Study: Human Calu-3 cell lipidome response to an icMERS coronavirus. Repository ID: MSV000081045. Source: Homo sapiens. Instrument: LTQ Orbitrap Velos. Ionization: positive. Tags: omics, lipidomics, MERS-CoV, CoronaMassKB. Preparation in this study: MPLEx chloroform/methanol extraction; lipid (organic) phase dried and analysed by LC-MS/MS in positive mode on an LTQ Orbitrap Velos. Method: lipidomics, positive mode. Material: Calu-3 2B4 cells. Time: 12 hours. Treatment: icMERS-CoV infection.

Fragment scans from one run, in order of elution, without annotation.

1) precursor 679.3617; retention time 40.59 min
324.2719 / 14 | 373.3524 / 15 | 421.3932 / 15 | 465.4092 / 17
505.2993 / 14 | 538.7860 / 15 | 581.3119 / 27 | 595.1998 / 14
619.5885 / 32 | 620.5104 / 22 | 621.6040 / 37 | 623.5551 / 29
643.7242 / 17 | 646.6187 / 13 | 659.7344 / 16 | 660.7162 / 24
661.6412 / 80 | 662.6735 / 100

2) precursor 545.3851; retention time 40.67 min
333.3196 / 5 | 401.2411 / 7 | 417.4999 / 5 | 441.8748 / 8
461.2151 / 14 | 484.1570 / 8 | 487.2693 / 13 | 489.3455 / 7
499.3603 / 6 | 509.5304 / 9 | 510.9326 / 5 | 515.2158 / 7
517.8223 / 6 | 527.3535 / 100 | 528.4471 / 27 | 529.0581 / 10
530.2779 / 5 | 536.4287 / 7

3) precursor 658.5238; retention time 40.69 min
137.9974 / 6 | 363.3521 / 3 | 475.4231 / 51 | 546.4284 / 100
630.5931 / 10 | 641.6109 / 4

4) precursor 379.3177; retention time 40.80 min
81.0968 / 4 | 123.0994 / 6 | 137.0371 / 8 | 165.1440 / 6
193.1594 / 6 | 217.1940 / 4 | 235.2964 / 4 | 277.2719 / 6
295.3274 / 5 | 305.3814 / 4 | 317.3931 / 4 | 319.2131 / 9
323.2899 / 5 | 337.3738 / 5 | 343.3234 / 14 | 349.4165 / 4
361.3823 / 100 | 362.3978 / 7

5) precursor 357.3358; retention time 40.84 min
129.0419 / 4 | 149.1180 / 7 | 225.1702 / 6 | 257.0846 / 4
267.0772 / 12 | 268.2320 / 4 | 269.1247 / 30 | 280.2804 / 4
283.2237 / 7 | 287.1699 / 9 | 296.3452 / 3 | 297.3011 / 6
298.3079 / 7 | 315.2870 / 5 | 321.2914 / 3 | 339.4055 / 64
340.3703 / 8 | 357.3355 / 100

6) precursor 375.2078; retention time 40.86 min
319.1823 / 100 | 320.2682 / 7 | 357.2635 / 16 | 359.1723 / 4

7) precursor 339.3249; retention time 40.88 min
95.0854 / 36 | 97.1010 / 21 | 109.1011 / 27 | 111.1168 / 12
121.1012 / 3 | 123.1168 / 20 | 125.0958 / 3 | 135.1168 / 4
137.1327 / 9 | 139.1118 / 4 | 149.1322 / 4 | 151.1484 / 4
247.2422 / 4 | 249.2583 / 7 | 265.2530 / 4 | 267.2683 / 27
285.2791 / 78 | 339.3238 / 100

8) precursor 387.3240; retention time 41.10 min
173.0982 / 10 | 201.1099 / 100 | 202.1261 / 4 | 219.1189 / 13
243.2295 / 7 | 369.4115 / 9

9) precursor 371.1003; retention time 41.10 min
116.9679 / 23 | 159.0147 / 3 | 195.0361 / 100 | 266.9990 / 8
268.9497 / 8 | 285.0098 / 12 | 310.9968 / 5 | 329.0075 / 3
355.0699 / 7

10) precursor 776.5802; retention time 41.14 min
183.9996 / 100 | 577.5649 / 21 | 591.6100 / 35 | 614.5899 / 5
691.3946 / 4 | 758.6259 / 41 | 759.7128 / 5

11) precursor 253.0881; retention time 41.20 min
95.1101 / 4 | 111.1490 / 5 | 137.1661 / 8 | 138.1789 / 7
169.1736 / 9 | 175.1998 / 5 | 177.1020 / 6 | 178.1792 / 5
189.2221 / 4 | 193.0251 / 37 | 194.1223 / 4 | 195.0428 / 78
196.2525 / 27 | 197.2094 / 5 | 207.2381 / 6 | 210.9732 / 63
235.1891 / 100 | 236.2170 / 30

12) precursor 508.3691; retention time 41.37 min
314.3562 / 100 | 453.0757 / 5 | 490.6504 / 15 | 491.5987 / 6

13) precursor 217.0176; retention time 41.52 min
110.8944 / 7 | 114.0691 / 6 | 115.1100 / 4 | 129.9563 / 6
155.0971 / 44 | 157.0757 / 100 | 158.0562 / 7 | 173.0826 / 66
175.0487 / 5 | 176.0126 / 29 | 189.0622 / 17 | 199.1720 / 56
200.2094 / 5

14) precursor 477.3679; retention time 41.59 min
123.1367 / 5 | 251.2012 / 5 | 345.3849 / 5 | 375.3075 / 5
378.3144 / 5 | 379.3653 / 11 | 389.3322 / 5 | 401.3790 / 6
417.0800 / 14 | 419.4569 / 19 | 421.2032 / 7 | 433.9841 / 8
441.4060 / 10 | 445.5155 / 6 | 449.6555 / 8 | 458.6916 / 6
459.5018 / 100 | 460.3852 / 52

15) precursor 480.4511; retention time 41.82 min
140.1112 / 15 | 251.1631 / 6 | 286.3590 / 6 | 378.3759 / 6
383.2445 / 7 | 392.3929 / 7 | 393.3286 / 8 | 420.3975 / 14
421.3918 / 10 | 422.3869 / 21 | 423.0027 / 7 | 435.4630 / 21
444.4236 / 7 | 445.4952 / 14 | 461.6926 / 26 | 462.4845 / 100
463.4384 / 85 | 472.0086 / 8

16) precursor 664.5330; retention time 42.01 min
184.0244 / 12 | 199.0993 / 4 | 227.1563 / 100 | 255.2219 / 7
552.1825 / 3 | 608.5658 / 25 | 646.6755 / 4 | 647.5786 / 7

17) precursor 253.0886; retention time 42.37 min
59.0513 / 46 | 123.0597 / 6 | 138.0902 / 14 | 139.1089 / 11
141.0882 / 6 | 177.0181 / 7 | 179.0515 / 8 | 181.1616 / 5
189.1689 / 7 | 192.9564 / 54 | 195.0714 / 86 | 196.2352 / 35
197.1384 / 6 | 207.1781 / 13 | 210.9392 / 79 | 217.1835 / 14
235.1336 / 100 | 236.2614 / 26

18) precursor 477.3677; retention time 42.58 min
151.0699 / 4 | 281.2676 / 4 | 305.3141 / 5 | 323.3841 / 6
392.0264 / 4 | 403.3803 / 4 | 418.4950 / 4 | 419.5055 / 20
421.4138 / 6 | 423.4618 / 4 | 433.5318 / 5 | 435.2991 / 4
441.5075 / 9 | 443.4736 / 5 | 458.6805 / 14 | 459.4543 / 100
460.4872 / 47 | 461.2908 / 4

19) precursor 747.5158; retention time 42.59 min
184.0733 / 100 | 185.0770 / 15 | 384.2619 / 3 | 463.2205 / 5

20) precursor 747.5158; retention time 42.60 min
184.0482 / 57 | 185.0517 / 13 | 311.2838 / 21 | 339.2893 / 14
364.2742 / 94 | 365.2664 / 71 | 383.3768 / 33 | 384.3835 / 46
463.3383 / 12 | 464.3972 / 10 | 605.6510 / 9 | 606.6483 / 48
649.6096 / 31 | 686.4184 / 11 | 687.5043 / 12 | 689.7773 / 15
729.6337 / 100 | 730.6860 / 19

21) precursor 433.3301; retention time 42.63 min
85.0266 / 46 | 99.0303 / 20 | 127.0087 / 75 | 141.0047 / 82
148.9037 / 10 | 275.0526 / 80 | 289.0674 / 100 | 293.1008 / 21
307.1436 / 26 | 415.3098 / 4

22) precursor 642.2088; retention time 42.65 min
223.0502 / 24 | 329.3121 / 4 | 355.0398 / 42 | 371.0303 / 62
426.0990 / 3 | 429.2336 / 4 | 445.0994 / 36 | 556.8631 / 4
577.1871 / 5 | 583.1379 / 4 | 584.5234 / 4 | 593.0466 / 100
607.2032 / 28 | 623.5843 / 5 | 624.4263 / 15 | 625.5109 / 12

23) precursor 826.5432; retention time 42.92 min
119.9302 / 6 | 120.9652 / 6 | 124.0365 / 12 | 131.9329 / 4
134.9507 / 5 | 184.0732 / 100 | 200.1457 / 5 | 210.1994 / 5
222.0134 / 42 | 341.3040 / 8 | 393.3485 / 4 | 441.2408 / 6
474.4906 / 5 | 605.5503 / 20 | 612.6714 / 5 | 627.5329 / 29
653.6906 / 5 | 654.5840 / 5

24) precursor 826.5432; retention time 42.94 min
184.1579 / 6 | 221.9932 / 9 | 442.2678 / 3 | 589.5147 / 3
605.7028 / 7 | 606.6427 / 4 | 627.6209 / 100 | 641.6440 / 9
725.6146 / 17 | 738.9825 / 3 | 739.6430 / 3 | 752.4479 / 3
767.5290 / 5 | 768.5816 / 4 | 769.5405 / 4 | 770.7111 / 3
808.6732 / 31

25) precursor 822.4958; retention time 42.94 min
164.0066 / 22 | 219.1744 / 36 | 220.1776 / 13 | 325.1523 / 14
368.1579 / 59 | 369.1613 / 39 | 382.1732 / 11 | 383.1762 / 11
386.1688 / 37 | 387.1713 / 23 | 586.3246 / 49 | 587.3283 / 100
602.3508 / 14 | 604.3367 / 18 | 605.3380 / 41 | 766.4362 / 13
767.4423 / 26 | 822.5007 / 12

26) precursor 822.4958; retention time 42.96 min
325.2179 / 6 | 326.1995 / 4 | 368.1537 / 24 | 369.1861 / 14
382.1880 / 8 | 383.2150 / 6 | 386.1451 / 14 | 387.1865 / 10
586.4272 / 44 | 587.4039 / 100 | 588.3981 / 5 | 589.4359 / 7
602.4769 / 3 | 604.4145 / 23 | 605.4059 / 43 | 766.4556 / 10
767.6285 / 43 | 805.7277 / 3

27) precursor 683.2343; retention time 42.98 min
264.2941 / 34 | 364.2864 / 43 | 365.3246 / 45 | 370.4269 / 26
429.2693 / 33 | 489.1115 / 16 | 502.6119 / 30 | 520.5830 / 17
557.6017 / 14 | 605.2921 / 16 | 623.6976 / 26 | 624.7338 / 31
625.6583 / 67 | 626.7699 / 16 | 629.1907 / 42 | 664.9027 / 45
665.6983 / 100 | 666.3779 / 40

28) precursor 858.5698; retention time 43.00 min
184.0604 / 36 | 282.9766 / 11 | 503.3008 / 53 | 521.2101 / 12
533.5103 / 13 | 544.7113 / 10 | 575.2178 / 18 | 651.8260 / 12
659.7198 / 21 | 673.6844 / 100 | 696.4882 / 13 | 771.6636 / 49
798.5800 / 18 | 799.7294 / 60 | 822.0473 / 18 | 823.6931 / 13
840.6104 / 18 | 841.5844 / 15

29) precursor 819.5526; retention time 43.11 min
120.9663 / 32 | 184.0735 / 54 | 195.0027 / 8 | 280.8403 / 6
284.8705 / 7 | 313.2766 / 9 | 339.2898 / 53 | 361.2722 / 28
379.2133 / 6 | 383.2554 / 43 | 387.2878 / 8 | 433.2303 / 13
459.2473 / 69 | 464.3432 / 6 | 481.2320 / 100 | 498.0542 / 8
507.2545 / 13 | 640.1978 / 7

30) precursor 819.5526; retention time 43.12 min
383.2768 / 8 | 433.3236 / 11 | 459.3024 / 56 | 463.3746 / 6
466.5098 / 4 | 481.2964 / 100 | 483.2914 / 5 | 507.3420 / 27
577.4269 / 5 | 578.3857 / 10 | 620.7833 / 6 | 633.7171 / 14
634.6568 / 87 | 721.6661 / 7 | 759.5086 / 5 | 760.7307 / 4
801.6531 / 46 | 802.5860 / 7
